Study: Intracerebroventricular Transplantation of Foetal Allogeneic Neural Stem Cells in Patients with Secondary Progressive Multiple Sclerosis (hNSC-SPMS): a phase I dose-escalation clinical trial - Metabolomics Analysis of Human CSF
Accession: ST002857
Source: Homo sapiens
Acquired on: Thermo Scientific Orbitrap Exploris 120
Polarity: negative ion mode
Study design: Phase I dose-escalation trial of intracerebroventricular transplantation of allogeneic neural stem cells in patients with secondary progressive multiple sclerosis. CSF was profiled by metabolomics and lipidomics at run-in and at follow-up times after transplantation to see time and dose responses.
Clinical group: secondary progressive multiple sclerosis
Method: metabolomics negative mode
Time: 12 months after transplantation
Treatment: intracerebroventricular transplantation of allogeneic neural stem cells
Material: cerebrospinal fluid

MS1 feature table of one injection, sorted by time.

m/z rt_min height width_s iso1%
210.9315 3.79 6.9e4 2 -
521.1373 3.80 1.3e6 16 -
156.9909 3.80 3.4e5 2 -
269.2122 3.80 2.1e5 5 -
143.0714 3.80 1.4e5 2 -
208.9346 3.80 1.4e5 2 -
305.0231 3.80 1.2e5 1 -
291.0075 3.80 9.6e4 1 -
142.9752 3.80 6.5e4 2 -
159.1027 3.80 6.0e4 2 -
196.9015 3.80 8.6e5 2 -
171.1027 3.80 3.4e5 3 -
149.0608 3.80 2.5e5 4 -
157.0870 3.80 2.0e5 6 -
272.8834 3.80 1.6e5 2 -
297.2436 3.80 1.0e5 9 -
173.1183 3.80 7.3e4 2 -
199.1340 3.80 7.0e4 4 -
315.1813 3.80 6.3e4 1 -
118.9244 3.81 8.3e5 1 -
201.8928 3.81 2.5e5 1 -
185.1183 3.81 1.5e5 3 -
242.1761 3.81 1.3e5 1 -
174.9536 3.81 1.0e5 2 -
100.9676 3.81 8.7e4 1 -
167.8367 3.81 8.0e4 1 -
119.9244 3.81 6.7e4 1 -
98.9720 3.81 1.1e6 2 -
103.0037 3.81 9.0e5 2 -
277.8744 3.81 5.1e5 1 -
278.8703 3.81 4.7e5 1 -
180.9405 3.81 3.6e5 1 -
122.9695 3.81 3.0e5 1 -
176.9493 3.81 2.9e5 2 -
96.9763 3.81 2.0e5 2 -
156.9973 3.81 1.6e5 2 -
122.0724 3.81 1.4e5 2 -
311.1688 3.81 1.4e5 2 -
416.8144 3.81 1.4e5 1 -
213.1496 3.81 1.4e5 2 -
158.9931 3.81 1.3e5 2 -
161.9136 3.81 1.1e5 2 -
358.8433 3.81 9.4e4 1 -
279.8703 3.81 9.2e4 1 -
238.8916 3.81 9.1e4 2 -
202.9289 3.81 7.7e4 1 -
96.9601 3.82 1.2e6 2 -
178.9449 3.82 5.6e5 2 -
135.8948 3.82 5.4e5 5 5
354.8519 3.82 3.1e5 2 25
436.8206 3.82 1.6e5 1 -
240.9081 3.82 1.1e5 2 -
143.1078 3.82 1.1e5 3 -
516.9559 3.82 1.0e5 1 -
318.8848 3.82 9.3e4 1 -
216.9095 3.82 8.9e4 1 -
244.9394 3.82 7.7e4 2 -
236.8779 3.82 7.2e4 19 -
320.8806 3.82 7.1e4 1 -
372.8623 3.82 7.0e4 1 -
258.9179 3.82 6.9e4 2 -
133.0143 3.82 6.8e4 18 -
504.1219 3.82 6.8e4 6 -
158.9254 3.82 6.2e4 3 -
88.9881 3.82 2.8e5 4 -
236.9160 3.82 2.8e5 2 -
340.7960 3.82 2.6e5 3 20
238.9120 3.82 2.6e5 2 -
132.9002 3.82 1.9e5 4 -
337.7965 3.82 1.8e5 2 -
290.9033 3.82 1.6e5 2 -
352.8562 3.82 1.6e5 3 36
316.8900 3.82 1.2e5 4 -
292.8996 3.82 9.4e4 2 -
173.0091 3.82 8.6e4 2 -
575.1033 3.82 7.7e4 2 -
346.0558 3.82 7.0e4 4 -
257.1758 3.82 5.0e5 1 -
157.1234 3.82 4.3e5 2 -
338.7953 3.82 1.9e5 3 -
334.7975 3.82 1.7e5 2 19
339.7963 3.82 1.4e5 2 -
158.8932 3.82 1.0e5 4 -
325.1844 3.82 9.5e4 2 -
240.8708 3.83 3.4e5 5 -
238.8701 3.83 2.6e5 5 -
237.8712 3.83 2.1e5 6 13
159.8939 3.83 1.8e5 4 -
236.8705 3.83 1.3e5 6 -
171.1391 3.83 4.0e5 2 11
234.8722 3.83 2.0e5 4 -
156.8949 3.83 1.5e5 5 -
242.8727 3.83 1.3e5 3 -
271.2279 3.83 1.1e5 3 -
342.7982 3.83 9.3e4 3 -
162.8935 3.84 2.4e5 5 -
185.1547 3.84 1.1e5 5 -
161.8941 3.84 9.6e4 5 -
114.9361 3.85 5.2e5 3 -
116.9343 3.85 2.1e5 8 -
196.9100 3.85 8.3e4 12 -
205.8671 3.85 6.2e4 5 -
149.9447 3.85 1.0e5 5 -
130.9312 3.86 3.7e5 5 -
132.9294 3.86 1.5e5 6 -
195.9058 3.86 7.5e5 13 -
118.9269 3.86 2.3e5 4 -
199.1704 3.86 2.0e5 2 14
272.8832 3.88 5.4e5 9 -
94.9806 3.88 3.9e5 4 -
192.9114 3.88 2.7e5 7 -
383.1895 3.88 3.4e5 3 -
118.9269 3.88 2.5e5 12 -
93.0207 3.88 1.2e5 16 -
379.2521 3.88 9.6e4 3 -
176.8953 3.88 9.5e4 9 -
225.1860 3.89 1.1e5 2 -
329.2698 3.89 1.1e5 3 32
213.1860 3.89 1.3e5 3 -
65.0145 3.90 5.6e5 12 -
174.8872 3.90 8.3e4 19 -
384.1927 3.90 7.0e4 2 -
595.4944 3.91 9.0e4 4 -
65.0145 3.91 4.1e5 11 -
114.9342 3.91 3.8e5 18 -
96.9697 3.91 3.3e5 21 -
149.0095 3.91 2.2e5 1 -
273.8831 3.91 1.2e5 9 -
339.0029 3.91 1.2e5 11 -
236.8874 3.91 6.2e4 18 -
227.2017 3.92 2.4e5 17 -
222.9368 3.92 6.1e4 8 -
161.1004 3.95 1.3e5 15 -
78.9591 3.96 9.6e4 18 -
106.0411 3.98 1.0e5 2 -
244.9394 4.00 6.9e4 12 -
295.8312 4.01 1.0e5 8 -
217.8539 4.01 1.9e5 10 9
214.8593 4.01 9.2e4 9 -
191.0198 4.02 4.3e5 15 -
257.8464 4.02 6.9e4 16 -
294.8311 4.02 3.8e5 8 -
196.8949 4.03 7.9e4 13 -
216.8538 4.03 8.0e5 11 -
167.0377 4.03 1.5e5 25 -
389.0765 4.03 8.6e4 32 -
256.8463 4.04 3.2e5 15 -
264.9520 4.05 7.8e4 19 -
272.8203 4.05 7.2e4 16 -
93.0207 4.12 1.1e5 3 -
260.9061 4.15 6.3e4 28 -
204.9706 4.17 2.5e5 11 -
368.9767 4.17 7.8e4 5 -
392.9380 4.17 7.1e4 5 -
328.9844 4.17 7.1e4 7 -
246.9812 4.17 2.2e5 8 -
181.0095 4.17 2.1e5 6 -
286.9738 4.17 1.5e5 8 -
270.9424 4.17 1.3e5 10 -
352.9455 4.17 9.2e4 7 -
310.9350 4.17 9.1e4 6 -
99.0064 4.18 5.1e5 13 -
142.0203 4.18 1.3e5 8 -
182.9887 4.18 7.0e4 8 -
162.9601 4.18 7.9e4 13 -
176.9837 4.18 8.2e4 26 -
228.9319 4.18 6.3e4 6 -
156.9909 4.19 1.0e5 10 -
116.9725 4.19 1.9e5 21 -
93.0207 4.20 1.2e5 5 -
65.0145 4.26 2.8e5 2 -
109.0408 4.26 9.5e4 26 -
106.0411 4.27 1.5e5 16 -
93.0207 4.27 1.1e5 3 -
93.0207 4.37 1.1e5 5 -
74.0248 4.39 1.4e5 26 -
93.0207 4.53 9.9e4 1 -
97.0408 4.55 7.0e4 24 -
93.0207 4.59 1.2e5 5 -
68.0142 4.59 1.5e5 23 -
187.0099 4.70 1.0e5 8 -
93.0207 4.73 1.2e5 8 -
124.0404 4.82 7.3e4 59 -
93.0207 4.83 1.1e5 3 -
93.0207 4.87 1.1e5 3 -
93.0207 4.91 1.1e5 1 -
93.0207 4.95 1.1e5 2 -
124.0404 4.96 6.2e4 3 -
